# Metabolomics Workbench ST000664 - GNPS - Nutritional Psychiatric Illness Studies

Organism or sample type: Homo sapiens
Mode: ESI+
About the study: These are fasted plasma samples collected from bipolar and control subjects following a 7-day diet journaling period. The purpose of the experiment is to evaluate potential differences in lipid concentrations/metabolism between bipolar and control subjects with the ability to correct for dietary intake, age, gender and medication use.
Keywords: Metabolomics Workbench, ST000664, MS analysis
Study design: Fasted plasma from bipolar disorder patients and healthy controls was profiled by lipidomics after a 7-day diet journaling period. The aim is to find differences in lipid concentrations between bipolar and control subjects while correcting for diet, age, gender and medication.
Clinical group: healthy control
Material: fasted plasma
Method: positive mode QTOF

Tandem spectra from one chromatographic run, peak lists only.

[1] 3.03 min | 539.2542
107.048 18; 131.053 16; 131.087 15; 159.080 47; 312.927 15; 371.062 11; 477.246 39; 483.169 9; 483.186 9; 539.261 100

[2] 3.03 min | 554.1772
207.034 11; 223.065 28; 266.994 19; 281.054 23; 297.085 12; 355.071 67; 371.102 100; 537.156 12; 537.440 24; 554.182 21

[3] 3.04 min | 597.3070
59.064 10; 279.221 3; 281.247 9; 299.256 4; 544.464 4; 544.490 6; 561.478 5; 562.495 20; 580.483 5; 597.307 100

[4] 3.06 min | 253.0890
59.063 43; 88.938 3; 114.953 3; 116.968 76; 134.979 7; 152.991 3; 195.036 100; 253.090 11

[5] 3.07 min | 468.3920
89.058 10; 133.083 12; 283.178 45; 405.366 18; 405.392 12; 415.366 25; 433.363 68; 451.353 10; 451.379 47; 468.392 100

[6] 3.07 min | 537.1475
195.034 9; 213.004 8; 238.995 9; 267.009 8; 282.048 20; 379.290 8; 403.214 30; 403.233 10; 476.965 7; 477.256 100

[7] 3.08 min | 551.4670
119.085 11; 153.001 7; 195.035 100; 279.233 6; 431.199 6; 491.275 15; 497.432 12; 533.453 16; 534.260 22; 534.283 47

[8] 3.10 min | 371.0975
59.063 16; 116.970 53; 129.056 6; 195.035 100; 268.946 12; 268.957 14; 310.998 18; 329.005 24; 353.041 14; 355.069 10

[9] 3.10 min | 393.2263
55.058 13; 59.063 27; 71.089 11; 149.024 100; 167.042 17; 195.031 30; 196.035 18; 217.014 19; 376.261 59; 393.227 26

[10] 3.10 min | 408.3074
81.019 12; 206.155 11; 220.166 9; 221.175 60; 250.178 100; 266.170 30; 362.307 22; 391.345 9; 406.295 26; 408.310 78

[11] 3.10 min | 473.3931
59.064 21; 70.067 8; 88.076 100; 116.967 24; 195.038 87; 237.087 26; 244.196 9; 279.092 81; 413.232 12; 473.393 82

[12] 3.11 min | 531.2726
119.086 46; 133.065 10; 135.083 2; 235.148 2; 263.128 8; 279.128 2; 307.121 3; 397.203 9; 411.180 6; 531.273 100

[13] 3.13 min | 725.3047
116.966 6; 134.979 4; 195.036 100; 368.014 2; 427.002 2; 427.019 9; 603.014 4; 603.041 4; 621.036 12

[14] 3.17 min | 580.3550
116.968 17; 134.975 4; 195.035 100; 197.197 3; 386.363 3; 520.286 5; 562.492 7; 580.360 19

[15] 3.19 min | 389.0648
116.968 31; 134.978 5; 195.036 100; 329.007 2; 371.054 22; 389.065 7

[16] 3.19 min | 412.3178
100.115 17; 107.072 15; 217.017 17; 218.019 24; 232.982 31; 275.259 100; 293.004 39; 352.037 14; 395.291 23; 412.318 46

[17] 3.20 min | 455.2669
241.147 3; 261.109 7; 321.208 100; 335.042 4; 339.231 8; 395.056 3; 395.242 17; 395.260 6; 397.314 8; 455.267 67

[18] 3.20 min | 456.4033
100.113 22; 292.016 10; 293.007 9; 321.205 12; 322.216 53; 383.139 8; 398.327 9; 421.356 22; 439.218 17; 456.400 100

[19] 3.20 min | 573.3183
119.086 12; 133.099 5; 161.132 40; 195.034 56; 217.019 71; 379.282 10; 439.257 6; 520.467 14; 555.442 12; 573.314 100

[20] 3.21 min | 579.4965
195.033 11; 196.067 6; 324.317 14; 385.227 6; 385.375 10; 465.402 9; 480.298 10; 543.485 10; 561.481 37; 579.490 100

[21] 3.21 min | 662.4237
161.131 100; 184.092 37; 195.030 38; 279.228 38; 301.146 32; 319.150 33; 403.240 46; 542.218 69; 542.256 59; 627.393 34

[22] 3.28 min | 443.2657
309.210 54; 323.226 100; 324.230 2; 327.219 6; 341.236 16; 383.248 27; 401.261 3; 443.266 49

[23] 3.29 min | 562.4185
104.107 5; 119.089 4; 217.018 87; 218.023 33; 368.286 11; 441.986 3; 502.278 3; 545.273 6; 545.293 14; 562.421 100

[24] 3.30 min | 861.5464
232.982 5; 325.032 9; 503.233 30; 517.254 44; 577.273 67; 577.319 2; 765.482 3; 801.509 5; 801.537 6; 861.544 100

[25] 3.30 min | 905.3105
217.021 3; 427.012 20; 561.306 7; 603.031 33; 621.040 100; 621.235 3; 845.512 5; 905.314 20

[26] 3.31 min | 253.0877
59.063 39; 88.938 3; 114.954 3; 116.969 70; 134.980 5; 152.989 3; 195.037 100

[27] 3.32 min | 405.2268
195.038 4; 314.275 15; 323.230 9; 327.287 4; 345.211 14; 345.228 5; 370.315 15; 387.315 7; 388.324 4; 405.227 100

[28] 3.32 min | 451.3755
59.063 6; 151.074 2; 315.229 2; 342.310 6; 358.071 2; 389.258 3; 390.982 2; 416.343 17; 434.362 2; 451.376 100

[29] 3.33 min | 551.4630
123.080 8; 217.016 14; 356.377 14; 357.207 19; 471.365 50; 491.184 17; 491.210 40; 497.420 23; 515.451 17; 533.459 100

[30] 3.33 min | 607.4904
195.043 8; 323.224 100; 341.238 24; 413.272 22; 547.235 8; 547.254 25; 547.298 5; 549.319 10; 572.492 7; 589.438 8

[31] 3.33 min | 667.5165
309.210 18; 309.222 7; 323.229 45; 327.221 5; 341.241 12; 383.254 12; 607.468 4; 607.503 28; 625.503 4; 667.519 100

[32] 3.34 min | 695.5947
59.063 12; 217.019 38; 329.242 7; 351.313 73; 411.046 53; 501.375 9; 580.536 100; 635.441 8; 635.475 24; 695.594 30

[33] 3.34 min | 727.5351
309.213 14; 323.225 22; 327.221 7; 341.234 4; 383.250 11; 442.991 4; 443.268 16; 443.289 7; 607.499 18; 667.517 100

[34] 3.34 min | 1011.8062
309.213 5; 625.493 5; 667.281 5; 667.515 100; 667.566 11; 727.528 14; 727.548 11; 951.660 6; 951.783 5; 1011.811 87

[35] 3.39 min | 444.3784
59.063 77; 324.232 4; 444.380 100

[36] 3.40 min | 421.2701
113.000 51; 169.025 97; 198.955 29; 256.970 24; 256.990 26; 257.008 29; 280.352 9; 300.988 16; 313.027 20; 421.274 100

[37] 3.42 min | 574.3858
195.032 12; 277.214 22; 279.231 38; 487.379 12; 515.306 33; 515.322 30; 539.388 13; 557.453 96; 557.493 15; 574.382 100

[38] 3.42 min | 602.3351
217.020 100; 221.168 35; 248.161 22; 250.181 22; 266.171 8; 408.287 28; 408.317 38; 567.439 45; 602.330 69

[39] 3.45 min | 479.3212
59.063 55; 100.111 2; 195.036 14; 196.040 3; 285.081 2; 314.985 9; 357.021 3; 396.993 3; 437.298 2; 479.327 100

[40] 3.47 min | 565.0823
116.968 4; 195.036 23; 310.988 4; 329.006 13; 371.055 100; 509.189 5; 565.080 4

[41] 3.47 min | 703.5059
133.084 5; 184.077 6; 643.330 15; 645.429 4; 661.312 4; 662.303 16; 662.331 3; 668.491 3; 694.996 18; 703.510 100

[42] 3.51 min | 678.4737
184.074 23; 227.209 2; 395.072 5; 598.472 2; 617.189 3; 618.184 7; 618.263 1; 618.430 7; 661.481 2; 678.472 100

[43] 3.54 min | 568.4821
279.235 20; 487.445 11; 497.436 25; 505.465 7; 515.439 22; 533.452 53; 533.480 17; 551.351 8; 551.452 51; 568.478 100

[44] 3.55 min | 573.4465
161.132 7; 195.035 24; 295.233 4; 411.038 6; 423.328 4; 459.333 5; 459.355 8; 513.318 4; 555.445 11; 573.446 100

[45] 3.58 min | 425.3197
195.030 3; 201.058 3; 239.002 4; 257.118 10; 313.183 15; 321.040 6; 365.321 39; 369.238 3; 408.359 8; 425.320 100

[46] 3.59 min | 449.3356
59.063 98; 116.965 10; 129.053 13; 195.030 25; 255.141 23; 341.306 21; 342.309 85; 396.313 14; 414.329 97; 432.335 100

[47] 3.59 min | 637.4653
59.062 7; 133.086 6; 443.345 15; 555.250 5; 577.394 6; 581.245 24; 601.417 8; 628.958 22; 629.451 7; 637.469 100

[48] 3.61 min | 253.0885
59.063 36; 88.938 2; 114.951 2; 116.968 68; 134.978 5; 152.989 2; 195.036 100; 253.090 10

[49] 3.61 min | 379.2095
149.025 57; 214.952 74; 217.018 100; 258.963 23; 258.980 22; 279.089 28; 280.093 34; 344.300 27; 344.315 63; 362.321 70

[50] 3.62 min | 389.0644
116.968 28; 134.978 4; 195.036 100; 371.054 22; 389.065 8

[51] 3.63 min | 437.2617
59.064 31; 195.037 45; 243.289 25; 256.960 59; 256.982 11; 389.226 17; 401.336 26; 419.351 15; 420.377 21; 437.257 100

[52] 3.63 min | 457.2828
293.003 2; 323.226 100; 341.236 15; 396.989 5; 397.260 10; 457.282 68

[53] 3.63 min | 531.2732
119.087 31; 133.068 9; 195.028 4; 263.142 6; 337.145 9; 397.194 7; 411.170 12; 427.008 4; 511.371 6; 531.278 100

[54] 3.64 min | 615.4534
89.061 6; 195.032 7; 281.244 9; 282.243 9; 481.212 23; 495.222 7; 555.250 38; 598.505 6; 606.942 17; 615.453 100

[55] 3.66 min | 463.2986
104.993 13; 195.035 4; 299.011 3; 329.230 3; 329.246 4; 330.259 2; 381.298 100; 403.279 14; 430.094 3; 463.296 41

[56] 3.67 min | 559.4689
140.983 6; 147.117 10; 195.035 8; 201.046 71; 219.056 7; 279.255 5; 365.322 27; 483.350 8; 541.465 25; 559.469 100

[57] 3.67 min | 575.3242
217.017 100; 381.299 13; 457.283 2; 457.303 2; 522.444 3; 557.451 3; 557.470 2; 558.459 8; 575.330 31

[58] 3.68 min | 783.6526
59.062 100; 60.070 5; 184.072 58; 253.093 15; 663.516 30; 686.550 37; 723.512 25; 723.544 38; 747.519 6; 747.599 90

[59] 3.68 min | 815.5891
323.225 30; 341.236 5; 397.265 12; 415.273 7; 457.284 100; 663.523 10; 681.530 11; 755.569 41; 815.591 85

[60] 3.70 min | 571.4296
89.062 6; 177.108 5; 428.255 5; 490.459 5; 500.476 6; 511.290 4; 536.452 4; 554.513 12; 562.920 33; 571.432 100

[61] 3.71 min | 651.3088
184.079 9; 232.980 23; 293.006 11; 325.030 25; 367.268 19; 517.260 85; 591.285 100; 591.437 4; 591.461 4; 651.313 79

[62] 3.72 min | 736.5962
341.304 15; 342.309 19; 359.316 18; 360.318 30; 361.319 19; 377.344 18; 378.289 100; 378.346 11; 557.443 90; 736.598 12

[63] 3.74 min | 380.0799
149.022 29; 150.024 10; 264.261 26; 327.209 14; 343.307 62; 344.307 44; 345.317 100; 345.335 29; 362.336 49; 363.321 56

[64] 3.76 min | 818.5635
323.226 14; 341.237 3; 397.263 4; 459.294 2; 460.258 62; 478.272 2; 681.528 2; 755.571 3; 756.566 4; 818.564 100

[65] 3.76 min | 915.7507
378.289 49; 378.791 3; 557.247 2; 557.443 100; 557.946 11; 736.595 21; 737.097 3; 855.497 3

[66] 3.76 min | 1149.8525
663.524 5; 681.530 4; 755.561 19; 791.544 100; 1149.846 13

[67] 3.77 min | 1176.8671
460.256 15; 755.569 15; 756.570 25; 818.565 100; 1114.880 2; 1176.879 7

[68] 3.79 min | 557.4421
131.001 3; 223.048 6; 245.158 10; 323.223 33; 341.232 4; 341.306 4; 378.289 100; 378.789 5; 415.271 15; 557.444 61

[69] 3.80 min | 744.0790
341.305 45; 381.298 96; 383.302 27; 385.780 87; 412.252 28; 441.344 39; 442.341 27; 564.930 100; 608.562 38; 708.594 86

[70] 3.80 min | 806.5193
181.952 14; 184.072 8; 338.203 4; 341.305 7; 412.234 5; 448.213 100; 696.503 5; 748.613 8; 752.525 6; 770.547 30

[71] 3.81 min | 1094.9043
359.316 2; 360.317 2; 376.343 4; 377.346 3; 378.288 29; 557.442 100; 557.946 9; 736.593 30; 737.092 3; 915.742 6

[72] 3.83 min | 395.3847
140.986 9; 195.038 7; 196.128 6; 201.045 100; 219.052 8; 232.984 13; 377.343 11; 377.375 9; 378.329 16; 395.381 21

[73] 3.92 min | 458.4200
100.113 27; 315.185 6; 323.226 29; 324.229 100; 338.201 5; 342.237 16; 397.265 5; 398.247 4; 398.268 25; 458.423 29

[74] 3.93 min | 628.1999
223.064 25; 267.000 23; 281.051 20; 297.081 7; 341.017 18; 355.071 94; 371.101 100; 429.088 15; 445.121 31; 628.192 55

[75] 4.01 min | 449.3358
59.063 100; 195.038 9; 254.103 4; 255.006 7; 373.062 5; 387.318 4; 388.968 8; 414.333 9; 431.014 8; 449.338 97

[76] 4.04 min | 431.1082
116.967 15; 134.977 4; 152.994 3; 174.149 2; 195.036 70; 237.083 100; 297.280 6; 298.284 7; 310.903 2; 431.109 4

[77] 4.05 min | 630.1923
223.061 24; 343.016 18; 355.071 47; 356.069 33; 357.069 75; 371.105 64; 372.103 39; 373.099 78; 447.122 33; 630.192 100

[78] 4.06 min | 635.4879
59.051 4; 59.062 6; 173.152 9; 184.075 4; 195.037 4; 217.020 4; 233.177 3; 626.967 8; 626.983 6; 635.492 100

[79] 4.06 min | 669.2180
59.063 15; 195.039 3; 277.832 1; 441.985 4; 471.296 2; 618.024 1; 634.999 2; 636.008 4; 652.372 5; 669.221 100

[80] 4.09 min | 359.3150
57.074 17; 85.103 11; 238.995 11; 249.246 8; 267.268 32; 285.278 26; 298.950 8; 341.282 9; 341.309 100; 342.104 51

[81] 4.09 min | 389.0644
116.968 28; 134.977 4; 195.036 100; 371.054 23; 389.066 8

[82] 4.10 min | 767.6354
117.091 6; 175.132 10; 233.176 6; 291.216 6; 349.262 3; 483.352 100; 750.611 34; 767.632 45

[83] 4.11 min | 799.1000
217.019 61; 391.303 3; 393.054 3; 411.045 100; 587.048 10; 587.086 6; 605.082 57; 780.555 6; 781.530 4; 799.106 7

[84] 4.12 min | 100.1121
53.043 4; 55.057 100; 83.087 67; 100.114 51

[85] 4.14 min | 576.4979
95.086 4; 261.221 3; 279.232 57; 375.326 3; 447.350 4; 523.454 8; 541.438 3; 541.470 10; 559.473 100; 576.494 82

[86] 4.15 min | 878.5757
527.299 21; 563.231 12; 637.292 8; 637.320 13; 675.341 10; 693.366 14; 731.419 19; 749.414 15; 787.473 9; 878.570 100

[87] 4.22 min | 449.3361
59.063 80; 116.971 5; 195.032 8; 195.047 3; 195.064 3; 238.962 4; 255.004 6; 330.933 3; 432.271 4; 449.338 100

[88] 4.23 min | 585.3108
116.968 9; 195.036 100; 196.038 5; 197.040 4; 372.057 6; 372.221 3; 373.057 4; 389.237 4; 423.295 4; 585.310 22

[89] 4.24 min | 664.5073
173.153 14; 233.175 7; 496.258 13; 552.328 20; 565.385 7; 579.466 6; 608.388 8; 608.411 16; 655.996 11; 664.504 100

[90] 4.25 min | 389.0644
116.968 31; 134.978 4; 195.036 100; 371.050 22; 389.066 8

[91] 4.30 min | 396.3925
59.062 43; 71.085 5; 101.059 9; 149.023 100; 249.073 12; 261.148 14; 309.046 5; 379.212 39; 379.307 6; 396.389 37

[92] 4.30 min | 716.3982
119.085 22; 285.170 6; 431.231 14; 497.206 5; 563.289 11; 565.289 32; 699.371 100; 699.534 5; 699.557 6; 716.400 68

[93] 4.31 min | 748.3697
294.092 2; 322.120 5; 378.179 2; 378.203 5; 478.233 3; 486.135 2; 542.180 2; 542.211 12; 542.240 3; 748.369 100

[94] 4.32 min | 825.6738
117.090 4; 175.133 8; 233.176 5; 291.218 4; 349.261 3; 541.393 100; 808.650 33; 825.675 59

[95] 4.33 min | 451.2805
59.063 94; 116.974 23; 153.132 13; 195.033 22; 304.857 31; 306.887 19; 330.938 12; 390.974 76; 408.945 11; 451.283 100

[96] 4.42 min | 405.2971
71.088 41; 113.135 16; 116.966 8; 149.029 89; 195.029 29; 195.048 19; 275.172 13; 299.006 13; 388.317 8; 405.293 100

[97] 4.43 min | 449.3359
59.063 100; 116.972 3; 195.033 14; 213.160 3; 255.012 5; 306.957 3; 388.982 7; 389.138 3; 389.279 2

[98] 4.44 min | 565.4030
116.968 3; 195.037 23; 268.951 2; 310.997 6; 329.006 11; 371.055 100; 565.406 18

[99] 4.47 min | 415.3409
131.069 3; 195.035 3; 221.086 6; 232.980 6; 256.967 3; 267.269 4; 303.090 6; 341.303 100; 397.337 11; 415.341 29

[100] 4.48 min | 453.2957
195.034 4; 217.017 20; 239.147 7; 240.150 12; 259.066 48; 332.919 4; 333.131 7; 393.212 5; 436.358 12; 453.296 100

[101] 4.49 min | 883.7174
117.092 4; 175.133 8; 233.176 7; 291.216 4; 349.261 3; 599.434 100; 866.694 32; 883.717 80

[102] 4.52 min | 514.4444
100.112 82; 415.195 5; 415.218 5; 441.191 6; 456.344 10; 456.419 11; 479.352 13; 479.372 19; 497.242 5; 514.439 100

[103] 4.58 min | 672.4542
184.079 2; 195.036 5; 335.128 17; 467.409 3; 489.392 8; 559.049 3; 613.388 10; 655.309 2; 655.496 2; 672.458 100

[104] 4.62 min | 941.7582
117.091 3; 175.132 6; 233.175 6; 291.216 3; 349.256 3; 407.299 3; 657.475 100; 924.731 28; 941.754 85

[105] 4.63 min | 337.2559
59.063 24; 116.969 10; 143.117 7; 195.035 18; 201.046 18; 216.952 11; 237.082 9; 277.020 14; 279.092 100; 337.252 11

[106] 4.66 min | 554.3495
217.019 100; 223.063 12; 248.182 6; 266.997 7; 281.056 5; 355.071 16; 360.322 9; 371.102 25; 389.975 6; 554.357 15

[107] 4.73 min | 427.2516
164.986 16; 179.002 22; 180.981 2; 194.996 5; 195.033 1; 232.988 3; 247.067 8; 261.074 3; 263.061 2; 427.250 100

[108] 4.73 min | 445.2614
59.061 7; 164.982 9; 179.004 22; 180.978 14; 195.036 7; 247.063 9; 261.074 10; 427.246 100; 427.276 13; 445.256 11

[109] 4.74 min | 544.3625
100.111 21; 351.252 23; 351.265 32; 369.274 5; 410.219 7; 425.285 13; 485.311 100; 509.445 15; 526.430 19; 544.356 88

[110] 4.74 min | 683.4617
59.063 13; 279.112 11; 500.440 72; 509.186 14; 510.187 17; 567.260 28; 622.312 54; 623.279 20; 623.313 84; 624.435 100

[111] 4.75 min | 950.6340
259.168 9; 543.294 6; 599.356 7; 691.344 9; 709.352 21; 747.411 11; 765.416 20; 803.480 10; 821.486 18; 950.634 100

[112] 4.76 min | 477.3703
59.062 100; 134.088 5; 283.135 17; 335.169 17; 415.310 9; 417.171 21; 442.345 9; 460.275 20; 460.311 19; 477.376 80

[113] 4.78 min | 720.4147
83.087 1; 100.113 14; 184.074 1; 509.187 1; 621.307 11; 718.097 1; 720.415 100

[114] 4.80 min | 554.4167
147.079 13; 159.102 6; 235.134 7; 313.138 22; 355.076 9; 369.204 31; 371.097 7; 425.280 17; 465.342 11; 554.425 100

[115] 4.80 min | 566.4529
223.051 8; 224.054 7; 279.114 4; 280.116 4; 336.185 4; 453.124 6; 454.123 11; 509.181 9; 510.186 55; 566.450 100

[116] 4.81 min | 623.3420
223.051 14; 279.115 11; 280.118 12; 336.181 13; 454.125 20; 455.127 24; 510.186 51; 511.191 100; 566.248 18; 567.254 81

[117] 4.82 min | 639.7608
223.052 9; 279.115 6; 336.181 7; 453.124 7; 454.126 13; 509.185 16; 510.188 45; 566.251 35; 622.311 100; 623.318 21

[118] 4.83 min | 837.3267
217.018 21; 217.106 2; 643.292 100; 719.284 5; 777.255 3; 837.316 96
